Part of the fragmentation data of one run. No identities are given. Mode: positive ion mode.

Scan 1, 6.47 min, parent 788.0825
785.5905 = 80
186.0777 = 5
185.0773 = 23
184.0746 = 100

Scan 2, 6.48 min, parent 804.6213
796.5881 = 100
746.5720 = 9
184.0742 = 29

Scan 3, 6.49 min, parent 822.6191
812.6077 = 100
811.6034 = 6
185.0767 = 5
184.0738 = 64

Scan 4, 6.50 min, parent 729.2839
718.5762 = 100
651.5320 = 17
601.5219 = 22
577.5106 = 6
184.0729 = 30

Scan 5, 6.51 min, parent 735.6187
186.0777 = 6
185.0763 = 15
184.0736 = 100

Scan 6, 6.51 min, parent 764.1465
742.5630 = 43
601.5182 = 100
184.0734 = 12

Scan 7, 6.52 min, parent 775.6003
775.5920 = 28
772.5864 = 100
184.0735 = 48

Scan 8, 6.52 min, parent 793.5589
778.5394 = 46
735.5731 = 16
652.5375 = 100
651.5334 = 9
637.5190 = 94
185.0767 = 7
184.0732 = 48

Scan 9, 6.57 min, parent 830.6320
830.6341 = 15
824.6085 = 19
772.5856 = 100
766.5730 = 15
184.0727 = 18

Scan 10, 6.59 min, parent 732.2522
674.5110 = 7
607.5106 = 7
185.0754 = 5
184.0725 = 100

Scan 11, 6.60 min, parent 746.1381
737.5788 = 100
736.5768 = 7
186.0763 = 5
185.0758 = 8
184.0721 = 22

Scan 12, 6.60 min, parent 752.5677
746.5659 = 6
745.5890 = 20
737.5793 = 55
611.5308 = 100
610.5284 = 19
609.5252 = 10
583.5106 = 7
388.2853 = 9
387.2807 = 10
386.2775 = 8
366.2668 = 4
365.2647 = 5
184.0719 = 4

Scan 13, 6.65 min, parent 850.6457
792.5912 = 14
774.5465 = 21
633.5248 = 15
390.2768 = 36
385.2744 = 100
292.2997 = 10
184.0733 = 6

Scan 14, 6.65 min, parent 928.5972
928.5985 = 21
850.6317 = 33
792.5892 = 100
774.5802 = 4
774.5408 = 22
756.5197 = 4
734.5698 = 86
633.5231 = 16
390.2760 = 28
385.2728 = 73
184.0728 = 31

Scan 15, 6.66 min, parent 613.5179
613.5187 = 100
445.3698 = 77
417.3818 = 10
409.3532 = 5
327.2887 = 10
307.3040 = 11
289.2871 = 12
233.2203 = 3
219.2142 = 4
165.0911 = 10
163.1505 = 4
161.0953 = 4

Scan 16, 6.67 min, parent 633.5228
633.5235 = 100
613.5191 = 63
445.3681 = 22
427.3625 = 5
417.3847 = 3
327.2906 = 11
305.2840 = 3
161.1307 = 4

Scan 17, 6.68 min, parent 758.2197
754.5386 = 58
613.5198 = 100
327.2896 = 12
184.0723 = 22

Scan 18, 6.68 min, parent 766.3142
758.5704 = 100
757.6214 = 9
754.5386 = 45
625.5190 = 65
613.5193 = 70
327.2895 = 5
184.0728 = 52

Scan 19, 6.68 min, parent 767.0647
758.5712 = 43
754.5345 = 19
625.5164 = 100
613.5215 = 28
341.3056 = 5
184.0728 = 59

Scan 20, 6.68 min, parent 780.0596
766.5743 = 100
758.5707 = 10
754.5421 = 4
625.5183 = 30
613.5187 = 6
504.3453 = 5
184.0729 = 15

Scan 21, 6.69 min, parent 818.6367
804.5938 = 8
760.5865 = 100
184.0734 = 20

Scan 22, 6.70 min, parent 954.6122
954.6173 = 18
818.6094 = 8
760.5871 = 100
184.0732 = 13

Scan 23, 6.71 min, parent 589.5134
589.5190 = 71
583.5065 = 100
484.2856 = 9
279.2685 = 16

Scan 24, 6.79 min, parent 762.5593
760.1752 = 7
756.5852 = 19
726.5466 = 10
621.5241 = 25
508.2811 = 6
385.2740 = 100
378.2775 = 47
186.0773 = 7
185.0764 = 19
184.0735 = 69

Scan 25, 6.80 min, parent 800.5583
780.5920 = 100
762.5894 = 29
639.5345 = 11
385.2736 = 9
184.0735 = 25

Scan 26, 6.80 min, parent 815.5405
815.5479 = 26
800.6048 = 45
800.5566 = 28
780.5904 = 100
762.5873 = 26
674.5229 = 4
639.5369 = 12
416.2963 = 7
385.2747 = 17
186.0778 = 5
185.0756 = 7
184.0736 = 22

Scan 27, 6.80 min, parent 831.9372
815.6184 = 99
815.5437 = 69
814.6193 = 15
814.5932 = 4
800.5945 = 70
780.5859 = 100
772.5095 = 9
762.6157 = 5
762.5830 = 15
762.5460 = 7
674.5203 = 23
659.5606 = 4
639.5369 = 14
416.2884 = 4
385.2755 = 11
186.0784 = 8
185.0752 = 11
184.0730 = 24

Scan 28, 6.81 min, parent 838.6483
834.6025 = 100
184.0734 = 39

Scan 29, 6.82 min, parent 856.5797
856.5857 = 8
838.6205 = 100
837.6163 = 4
834.6018 = 46
184.0731 = 12

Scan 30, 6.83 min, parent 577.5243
577.5186 = 32
538.1680 = 11
521.1440 = 4
520.5082 = 89
520.4647 = 4
502.4850 = 8
417.0292 = 4
301.0638 = 7
299.0645 = 6
282.2756 = 8
264.2693 = 100
252.2713 = 4
236.2360 = 5
149.0486 = 5

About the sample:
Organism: Rattus norvegicus
Preparation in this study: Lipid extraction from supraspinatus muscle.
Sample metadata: material: supraspinatus muscle; setting: right shoulder; health: rotator cuff tear; time: 0 days after surgery
Project: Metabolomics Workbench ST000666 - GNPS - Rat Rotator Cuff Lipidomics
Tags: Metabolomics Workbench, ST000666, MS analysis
